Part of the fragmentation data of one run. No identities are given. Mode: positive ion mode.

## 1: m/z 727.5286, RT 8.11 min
# Tall (over 50%)
685.4372
# Medium (15 to 50%)
686.4406
# Short (up to 15%)
687.4430; 727.5305

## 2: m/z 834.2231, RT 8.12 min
# Tall (over 50%)
355.0607
# Medium (15 to 50%)
223.0480; 281.0392; 284.9982; 299.0511; 356.0624; 357.0596; 359.0205; 371.0941; 445.1156
# Short (up to 15%)
73.0125; 224.0466; 225.0282; 266.9845; 297.0693; 300.0534; 342.0144; 360.0241; 372.0951; 373.0869; 429.0846; 430.0831

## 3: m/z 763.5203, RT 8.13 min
# Tall (over 50%)
101.0419
# Medium (15 to 50%)
760.6989
# Short (up to 15%)
102.0432; 145.0779; 209.0612; 707.4955; 709.5534; 760.5933; 760.7650; 761.4214; 761.5234; 761.6233; 761.7111

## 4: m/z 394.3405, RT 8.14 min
# Tall (over 50%)
394.3400
# Short (up to 15%)
123.0156; 134.0715; 135.0754; 158.9396; 165.0679; 221.1042; 235.1197; 290.2309; 322.2411; 323.2491; 324.2537; 392.3235

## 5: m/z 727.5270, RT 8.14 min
# Tall (over 50%)
685.4381
# Medium (15 to 50%)
686.4387; 725.5122; 727.5279
# Short (up to 15%)
559.3766; 687.4460; 724.6031; 725.6058

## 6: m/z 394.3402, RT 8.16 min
# Tall (over 50%)
394.3406
# Medium (15 to 50%)
134.0722
# Short (up to 15%)
135.0732; 163.0521; 179.0494; 209.0579; 223.0789; 237.0933; 322.2411; 323.2493; 324.2541; 335.1703; 337.1535; 392.1980; 392.3186

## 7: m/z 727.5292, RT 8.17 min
# Tall (over 50%)
685.4371
# Medium (15 to 50%)
686.4427; 725.5135; 727.5274
# Short (up to 15%)
559.3732; 687.4454; 724.6013; 725.6013

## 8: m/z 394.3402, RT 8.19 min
# Tall (over 50%)
394.3410
# Short (up to 15%)
90.9454; 134.0728; 135.0773; 205.0651; 209.0624; 235.0795; 235.1154; 237.0972; 253.1239; 322.2443; 323.2485; 324.2491; 333.1924; 334.1594; 337.1606

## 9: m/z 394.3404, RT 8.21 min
# Tall (over 50%)
394.3402
# Short (up to 15%)
90.9478; 123.0148; 134.0699; 135.0780; 163.0488; 209.0606; 237.0963; 249.0937; 322.2416; 323.2500; 335.1662; 336.1744

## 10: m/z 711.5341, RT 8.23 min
# Tall (over 50%)
711.5350
# Medium (15 to 50%)
709.5179
# Short (up to 15%)
85.0703; 209.0601; 211.0760; 219.1297; 223.0779; 495.2653; 551.3267; 552.3265; 607.3881; 608.4067; 627.5955; 663.4562; 664.4509; 708.5202; 708.6849; 709.1682; 709.4012; 709.5946

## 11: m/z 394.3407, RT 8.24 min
# Tall (over 50%)
394.3400
# Medium (15 to 50%)
134.0708
# Short (up to 15%)
135.0765; 163.0509; 207.0778; 322.2419; 323.2460; 335.2045; 337.1539; 392.3103

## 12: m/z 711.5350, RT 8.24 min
# Tall (over 50%)
711.5353
# Medium (15 to 50%)
709.5223
# Short (up to 15%)
137.0308; 209.0592; 267.1069; 495.2624; 551.3293; 552.3339; 607.3851; 609.4001; 627.6107; 628.6097; 641.5161; 642.5117; 663.4571; 664.4601; 708.5143; 708.6512; 709.3311; 709.4406; 709.6152

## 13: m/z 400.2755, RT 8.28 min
# Tall (over 50%)
400.2774
# Short (up to 15%)
123.0139; 179.0479; 267.1070; 364.3133

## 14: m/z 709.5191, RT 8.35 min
# Tall (over 50%)
709.5192
# Short (up to 15%)
90.9436; 137.0371; 197.0667; 221.1035; 311.2821; 369.1748; 381.1797; 495.2632; 550.4319; 551.3297; 552.3323; 607.3854; 641.5048; 642.5050; 663.4432; 706.5404; 707.1669; 707.4136; 707.4702; 707.5395; 707.6573

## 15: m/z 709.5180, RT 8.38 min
# Tall (over 50%)
709.5190
# Short (up to 15%)
123.0145; 197.0589; 235.1181; 237.0968; 311.2816; 432.3657; 495.2614; 551.3317; 552.3298; 607.3945; 627.6102; 641.5046; 663.4504; 706.5435; 706.6084; 706.7284; 707.1658; 707.3416; 707.4895; 707.5494; 707.6443

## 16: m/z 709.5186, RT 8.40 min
# Tall (over 50%)
709.5174
# Short (up to 15%)
124.0252; 283.2498; 295.1076; 311.2814; 323.1293; 329.1461; 395.2047; 495.2607; 551.3198; 607.3914; 608.3951; 663.4548; 664.4580; 706.5429; 706.6594; 707.1840; 707.4891; 707.5446; 707.6198; 707.6833; 707.7262

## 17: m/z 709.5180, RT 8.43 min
# Tall (over 50%)
709.5189
# Short (up to 15%)
163.0485; 255.1092; 402.3669; 495.2585; 496.2657; 551.3323; 552.3306; 607.4019; 627.6128; 664.4668; 706.3799; 706.4902; 706.5400; 706.6140; 706.6663; 707.3605; 707.4514; 707.5356; 707.6083; 707.6739; 707.7321

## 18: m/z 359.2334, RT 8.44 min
# Tall (over 50%)
359.2310
# Short (up to 15%)
357.1711

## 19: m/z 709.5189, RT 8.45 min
# Tall (over 50%)
709.5186
# Short (up to 15%)
206.1100; 251.1084; 297.2098; 311.2809; 323.1351; 367.1681; 381.1777; 432.3797; 495.2663; 551.3289; 607.3939; 707.3660; 707.5157; 707.5686; 707.6495; 707.6864

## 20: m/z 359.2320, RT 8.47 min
# Tall (over 50%)
359.2327
# Short (up to 15%)
291.1832; 357.1980

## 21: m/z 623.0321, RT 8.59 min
# Tall (over 50%)
540.0032; 623.0314
# Medium (15 to 50%)
393.9636; 455.9818; 475.9904; 477.9850; 558.0135
# Short (up to 15%)
125.9646; 287.9377; 289.9305; 331.9454; 351.9554; 353.9483; 373.9593; 413.9706; 415.9663; 541.0096; 620.5999

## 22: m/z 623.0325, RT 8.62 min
# Tall (over 50%)
540.0046; 623.0301
# Medium (15 to 50%)
393.9626; 475.9903; 477.9879; 541.0054; 558.0160
# Short (up to 15%)
289.9301; 290.9161; 291.9274; 331.9440; 351.9492; 353.9450; 413.9727; 415.9645; 455.9817; 457.9801; 478.9932; 619.5911; 620.5752

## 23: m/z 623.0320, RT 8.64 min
# Tall (over 50%)
540.0036; 623.0314
# Medium (15 to 50%)
393.9655; 455.9846; 475.9910; 477.9847; 558.0145
# Short (up to 15%)
287.9372; 289.9282; 290.9178; 311.9350; 329.9513; 331.9463; 349.9569; 351.9525; 353.9509; 395.9580; 413.9666; 415.9666; 457.9823; 478.9863; 541.0067

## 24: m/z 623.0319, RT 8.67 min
# Tall (over 50%)
540.0051; 623.0330
# Medium (15 to 50%)
331.9449; 393.9650; 415.9673; 455.9845; 475.9909; 477.9841; 558.0156
# Short (up to 15%)
269.9229; 287.9315; 289.9308; 292.9134; 333.9422; 351.9505; 373.9523; 413.9720; 457.9807; 478.9832; 541.0038; 559.0169; 619.5951

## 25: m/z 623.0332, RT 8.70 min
# Tall (over 50%)
540.0040; 623.0317
# Medium (15 to 50%)
331.9442; 393.9642; 413.9705; 455.9839; 475.9902; 477.9873; 558.0142
# Short (up to 15%)
289.9307; 290.9154; 311.9362; 329.9464; 349.9575; 351.9528; 373.9557; 395.9630; 411.9779; 415.9736; 457.9797; 541.0086; 620.6124

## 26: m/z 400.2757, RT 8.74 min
# Tall (over 50%)
400.2765
# Short (up to 15%)
125.0696; 181.0638; 184.8724; 209.0608; 211.0742; 255.1071; 364.3156

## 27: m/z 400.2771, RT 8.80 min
# Tall (over 50%)
400.2759
# Short (up to 15%)
195.0764; 197.0574; 255.1062; 267.1051; 364.3116; 398.2586

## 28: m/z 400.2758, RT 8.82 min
# Tall (over 50%)
400.2752
# Short (up to 15%)
364.3070; 398.2257

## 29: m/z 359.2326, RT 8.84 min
# Tall (over 50%)
359.2328
# Short (up to 15%)
90.9450

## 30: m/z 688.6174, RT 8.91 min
# Tall (over 50%)
685.4366; 688.6179
# Medium (15 to 50%)
686.4412
# Short (up to 15%)
168.0315; 170.0341; 181.0623; 193.0654; 209.0588; 224.1020; 331.3077; 406.3176; 599.5758; 600.5197; 600.5769; 685.5077; 685.6115; 685.6685; 686.5248; 686.6615

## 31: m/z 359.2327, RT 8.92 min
# Tall (over 50%)
359.2314
# Short (up to 15%)
123.0167; 268.2867; 357.1877

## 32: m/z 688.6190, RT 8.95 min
# Tall (over 50%)
688.6183
# Medium (15 to 50%)
685.4352; 686.4427
# Short (up to 15%)
123.0145; 158.9420; 168.0352; 195.0861; 237.0969; 267.1100; 295.1417; 329.1431; 330.3064; 406.3333; 599.5710; 600.5204; 618.5415; 621.4485; 685.5162; 685.6684; 686.5200; 686.6138; 686.6693

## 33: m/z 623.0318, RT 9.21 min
# Tall (over 50%)
540.0038; 623.0323
# Medium (15 to 50%)
393.9640; 455.9836; 475.9903; 477.9866; 558.0154
# Short (up to 15%)
289.9313; 290.9187; 291.9248; 331.9443; 351.9544; 373.9560; 395.9584; 413.9710; 415.9664; 457.9804; 541.0079; 620.6136

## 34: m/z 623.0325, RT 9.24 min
# Tall (over 50%)
540.0045; 623.0312
# Medium (15 to 50%)
393.9631; 455.9819; 475.9896; 477.9857; 558.0146
# Short (up to 15%)
269.9253; 287.9386; 289.9331; 290.9175; 291.9301; 331.9446; 351.9537; 353.9484; 373.9566; 395.9643; 413.9717; 415.9681; 457.9778; 541.0083; 559.0233

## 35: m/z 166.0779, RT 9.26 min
# Tall (over 50%)
124.0604
# Medium (15 to 50%)
123.0640
# Short (up to 15%)
83.0283; 84.0130; 125.0477; 125.0640

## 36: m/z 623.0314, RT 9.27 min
# Tall (over 50%)
540.0040; 623.0307
# Medium (15 to 50%)
393.9640; 413.9698; 455.9835; 475.9896; 477.9863; 558.0155
# Short (up to 15%)
289.9305; 331.9450; 351.9502; 373.9585; 415.9673; 457.9807; 478.9842; 541.0089

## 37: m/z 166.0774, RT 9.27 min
# Tall (over 50%)
124.0604
# Medium (15 to 50%)
83.0271
# Short (up to 15%)
106.0372; 107.0320; 109.0505; 123.0614; 125.0619; 139.0621

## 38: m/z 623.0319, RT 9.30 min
# Tall (over 50%)
540.0051; 623.0317
# Medium (15 to 50%)
393.9655; 413.9702; 455.9827; 475.9898; 477.9859; 558.0137
# Short (up to 15%)
269.9234; 287.9368; 289.9302; 290.9178; 331.9444; 351.9514; 373.9568; 395.9593; 415.9668; 457.9800; 478.9856; 541.0079

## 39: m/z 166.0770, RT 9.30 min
# Tall (over 50%)
124.0614
# Short (up to 15%)
83.0273; 106.0375; 107.0341; 122.0455; 123.0650; 125.0641; 148.0627

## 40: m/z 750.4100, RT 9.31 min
# Tall (over 50%)
709.3838; 711.3814
# Medium (15 to 50%)
710.3852; 712.3846
# Short (up to 15%)
747.6927; 748.7004

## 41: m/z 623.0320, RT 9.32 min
# Tall (over 50%)
540.0040; 623.0309
# Medium (15 to 50%)
393.9653; 455.9839; 475.9908; 477.9858; 558.0143
# Short (up to 15%)
269.9237; 289.9301; 329.9504; 331.9451; 333.9398; 351.9510; 353.9475; 395.9607; 413.9715; 415.9668; 457.9767; 478.9818; 541.0068

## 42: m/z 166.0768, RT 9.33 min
# Tall (over 50%)
124.0608
# Short (up to 15%)
83.0288; 106.0367; 107.0339; 109.0468; 123.0650; 125.0450; 125.0632; 148.0601; 166.0749

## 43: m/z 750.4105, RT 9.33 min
# Tall (over 50%)
709.3826
# Medium (15 to 50%)
710.3849; 711.3815; 712.3813
# Short (up to 15%)
747.6846

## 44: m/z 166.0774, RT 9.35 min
# Tall (over 50%)
124.0604
# Short (up to 15%)
83.0293; 107.0302; 123.0645; 125.0613; 148.0624

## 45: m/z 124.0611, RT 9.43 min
# Tall (over 50%)
124.0612
# Medium (15 to 50%)
83.0300; 107.0323
# Short (up to 15%)
79.0210; 106.0366; 108.0569; 122.0694

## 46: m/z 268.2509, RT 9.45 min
# Tall (over 50%)
186.2027; 226.2364
# Medium (15 to 50%)
227.2411; 268.2514
# Short (up to 15%)
97.0711; 224.2196

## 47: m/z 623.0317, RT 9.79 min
# Tall (over 50%)
540.0038; 623.0314
# Medium (15 to 50%)
393.9642; 455.9836; 475.9901; 477.9852; 558.0153
# Short (up to 15%)
125.9654; 269.9245; 289.9311; 291.9278; 331.9445; 351.9517; 353.9469; 413.9713; 415.9665; 457.9789; 541.0060

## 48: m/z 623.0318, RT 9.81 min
# Tall (over 50%)
540.0043; 623.0315
# Medium (15 to 50%)
393.9639; 455.9823; 475.9895; 477.9856; 558.0156
# Short (up to 15%)
269.9246; 289.9320; 291.9285; 331.9449; 333.9381; 351.9507; 353.9474; 395.9598; 413.9704; 415.9676; 457.9788; 541.0056

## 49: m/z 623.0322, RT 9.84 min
# Tall (over 50%)
540.0045; 623.0317
# Medium (15 to 50%)
393.9645; 455.9838; 475.9904; 477.9851; 558.0155
# Short (up to 15%)
269.9243; 287.9360; 289.9329; 291.9261; 331.9443; 333.9415; 351.9518; 353.9470; 373.9566; 395.9607; 413.9709; 415.9657; 457.9799; 478.9847; 541.0067

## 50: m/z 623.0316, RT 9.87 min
# Tall (over 50%)
540.0043; 623.0322
# Medium (15 to 50%)
393.9643; 455.9836; 475.9900; 477.9865; 558.0152
# Short (up to 15%)
125.9657; 269.9236; 289.9315; 290.9160; 331.9444; 333.9398; 351.9518; 353.9481; 395.9621; 413.9710; 415.9665; 457.9785; 478.9840; 541.0068

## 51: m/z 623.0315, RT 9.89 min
# Tall (over 50%)
540.0042; 623.0320
# Medium (15 to 50%)
393.9638; 455.9833; 475.9901; 477.9857; 558.0149
# Short (up to 15%)
287.9355; 289.9318; 290.9170; 331.9448; 351.9516; 353.9475; 395.9613; 413.9715; 415.9662; 457.9791; 478.9844; 541.0066

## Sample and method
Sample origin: Lyngbya sp.
Instrument: impact HD
Sample: latitude and longitude as deposited: 4.27 S, 152.34 E; setting: Papua New Guinea; shrimp association: shrimp; extract: dichloromethane-methanol (2:1); material: cyanobacterial biomass
Study: Moorena bouillonii extracts
Tags: Cyanobacterium, Moorena bouillonii
Repository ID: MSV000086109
